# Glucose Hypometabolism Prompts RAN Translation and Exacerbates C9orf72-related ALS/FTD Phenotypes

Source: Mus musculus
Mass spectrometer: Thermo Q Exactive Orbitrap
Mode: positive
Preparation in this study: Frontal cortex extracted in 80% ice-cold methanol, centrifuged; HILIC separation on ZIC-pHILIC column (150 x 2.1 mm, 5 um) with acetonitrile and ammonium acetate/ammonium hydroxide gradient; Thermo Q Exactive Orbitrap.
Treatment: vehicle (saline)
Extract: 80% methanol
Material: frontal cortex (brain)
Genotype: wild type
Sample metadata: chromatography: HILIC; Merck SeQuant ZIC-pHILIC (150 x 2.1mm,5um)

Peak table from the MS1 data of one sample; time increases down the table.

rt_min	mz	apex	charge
4.32	141.003	2.9e4	-
4.34	174.148	2.1e5	1
4.34	136.112	1.2e5	-
4.36	75.055	2.6e4	-
4.38	252.195	2.0e5	1
4.38	149.070	8.4e4	-
4.40	358.205	3.4e4	-
4.43	100.039	3.7e4	-
4.45	252.108	2.6e5	1
4.45	166.097	1.6e5	-
4.45	167.081	6.7e4	-
4.45	208.127	3.1e4	-
4.47	328.210	2.0e5	1
4.47	128.081	2.5e4	-
4.49	162.127	6.8e4	-
4.49	216.133	4.1e4	-
4.52	217.154	3.4e4	-
4.52	238.115	3.0e4	-
4.52	86.023	2.8e4	-
4.54	191.081	2.9e4	-
4.54	212.072	2.8e4	-
4.56	113.070	1.0e5	-
4.56	167.081	1.0e5	-
4.56	122.060	6.3e4	-
4.58	178.122	2.4e5	1
4.58	142.086	1.2e5	-
4.58	204.994	7.4e4	-
4.60	125.090	4.3e4	-
4.60	166.122	3.3e4	-
4.60	273.044	3.1e4	-
4.60	121.050	2.6e4	-
4.63	116.070	4.2e5	1
4.63	130.153	6.2e4	-
4.63	200.139	4.7e4	-
4.63	130.152	3.3e4	-
4.63	121.064	2.8e4	-
4.63	244.932	2.6e4	-
4.65	145.097	1.2e5	-
4.65	248.163	4.3e4	-
4.67	131.156	4.3e4	-
4.69	128.070	1.2e5	-
4.69	198.127	3.1e4	-
4.72	104.070	3.8e5	1
4.72	118.122	2.7e5	-
4.72	137.045	1.6e5	-
4.72	130.155	6.9e4	-
4.72	156.076	3.7e4	-
4.72	298.085	3.1e4	-
4.72	162.058	2.6e4	-
4.74	194.153	2.8e5	-
4.74	244.153	1.2e5	-
4.74	319.063	1.0e5	-
4.74	158.024	2.5e4	-
4.76	257.084	4.9e4	-
4.76	266.138	4.8e4	-
4.76	132.076	4.1e4	-
4.76	176.143	4.0e4	-
4.76	264.158	4.0e4	-
4.76	156.998	3.6e4	-
4.76	208.990	2.7e4	-
4.76	79.989	2.7e4	-
4.78	297.082	2.3e5	-
4.78	186.127	4.9e4	-
4.78	322.909	4.6e4	-
4.78	200.106	4.6e4	-
4.78	184.107	3.2e4	-
4.78	155.154	3.2e4	-
4.78	131.164	2.8e4	-
4.80	273.072	4.5e5	1
4.80	284.163	1.0e5	-
4.80	314.179	6.6e4	-
4.80	130.165	5.5e4	-
4.80	115.086	4.8e4	-
4.80	199.096	3.7e4	-
4.80	195.156	3.5e4	-
4.80	184.133	2.6e4	-
4.80	670.086	2.6e4	-
4.82	238.179	6.0e5	1
4.82	240.101	4.4e5	1
4.82	155.070	1.9e5	-
4.82	293.169	1.3e5	-
4.82	174.127	1.1e5	-
4.82	111.044	4.7e4	-
4.82	279.080	4.3e4	-
4.82	222.004	4.2e4	-
4.82	212.148	3.1e4	-
4.82	798.998	2.6e4	-
4.87	248.112	2.8e4	-
4.89	232.167	9.1e4	1
4.89	170.117	4.0e4	-
4.91	132.101	5.2e5	-
4.91	377.144	1.0e5	1
4.91	168.945	4.5e4	-
4.91	143.081	4.4e4	-
4.94	176.139	3.0e4	-
4.94	223.057	2.9e4	-
4.94	266.174	2.6e4	-
4.96	144.927	6.9e4	-
4.96	174.185	6.0e4	-
4.96	141.065	5.3e4	-
4.96	170.128	4.7e4	-
4.96	182.190	3.6e4	-
4.96	582.703	2.6e4	-
4.96	193.133	2.6e4	-
4.98	210.112	1.4e5	-
4.98	201.138	1.2e5	-
4.98	152.070	7.1e4	-
4.98	233.151	4.7e4	-
4.98	148.111	3.4e4	-
4.98	263.138	3.0e4	-
4.98	509.327	3.0e4	-
4.98	285.167	2.8e4	-
4.98	162.076	2.6e4	-
5.00	157.133	3.9e4	-
5.00	199.038	3.7e4	-
5.00	316.079	3.1e4	-
5.00	214.144	3.1e4	-
5.00	224.185	2.9e4	-
5.00	843.023	2.6e4	-
5.02	371.079	9.3e4	-
5.02	129.065	5.9e4	-
5.02	154.122	5.2e4	-
5.02	182.031	4.3e4	-
5.02	389.090	4.0e4	-
5.02	185.114	3.2e4	-
5.02	127.050	3.2e4	-
5.02	192.114	3.2e4	-
5.04	372.076	3.5e5	1
5.04	206.077	1.0e5	-
5.04	494.317	6.2e4	-
5.04	415.264	5.1e4	-
5.04	119.089	4.8e4	-
5.04	494.017	4.6e4	-
5.04	244.226	4.5e4	-
5.04	140.001	4.4e4	-
5.04	230.083	3.7e4	-
5.06	95.060	5.5e5	-
5.06	390.086	1.0e5	-
5.06	73.027	5.9e4	-
5.06	136.021	4.3e4	-
5.06	275.102	3.7e4	-
5.08	293.102	1.5e5	-
5.08	250.179	7.1e4	-
5.08	143.117	6.4e4	-
5.08	184.111	4.4e4	-
5.10	136.055	9.6e4	-
5.10	188.127	8.4e4	-
5.10	611.719	7.7e4	-
5.12	164.106	1.8e5	-
5.12	74.060	1.3e5	-
5.12	203.138	1.1e5	-
5.12	241.048	6.3e4	-
5.12	190.107	6.3e4	-
5.12	213.123	6.2e4	-
5.12	170.153	2.9e4	-
5.14	268.148	1.6e5	-
5.14	218.211	1.3e5	-
5.14	514.191	9.3e4	-
5.14	155.081	8.3e4	-
5.14	840.247	8.1e4	-
5.14	268.169	7.0e4	-
5.14	208.132	6.0e4	-
5.14	211.180	2.8e4	-
5.16	95.060	5.7e5	-
5.16	312.109	5.0e5	-
5.16	150.127	2.9e5	-
5.16	115.094	1.0e5	-
5.16	111.091	8.4e4	-
5.16	586.151	7.7e4	-
5.16	688.431	6.3e4	-
5.16	116.143	3.2e4	-
5.18	268.126	5.1e5	-
5.18	290.084	4.5e5	-
5.18	144.138	3.2e5	-
5.18	160.133	2.5e5	-
5.18	523.668	8.7e4	-
5.18	187.053	8.2e4	-
5.18	186.148	7.2e4	-
5.18	145.133	6.9e4	-
5.18	71.012	4.2e4	-
5.18	128.081	3.1e4	-
5.18	247.159	2.7e4	-
5.18	71.011	2.7e4	-
5.20	294.099	5.9e5	-
5.20	102.127	5.7e5	-
5.20	611.050	1.1e5	-
5.20	461.179	1.0e5	-
5.20	146.117	9.3e4	-
5.20	464.298	7.6e4	-
5.22	565.166	4.0e5	1
5.22	542.188	2.3e5	-
5.22	544.188	2.0e5	-
5.22	186.091	1.2e5	-
5.22	178.071	1.2e5	-
5.22	73.028	1.1e5	-
5.22	200.164	7.7e4	-
5.22	633.166	7.5e4	-
5.24	587.147	2.8e5	1
5.24	112.086	2.5e5	-
5.24	160.061	1.5e5	-
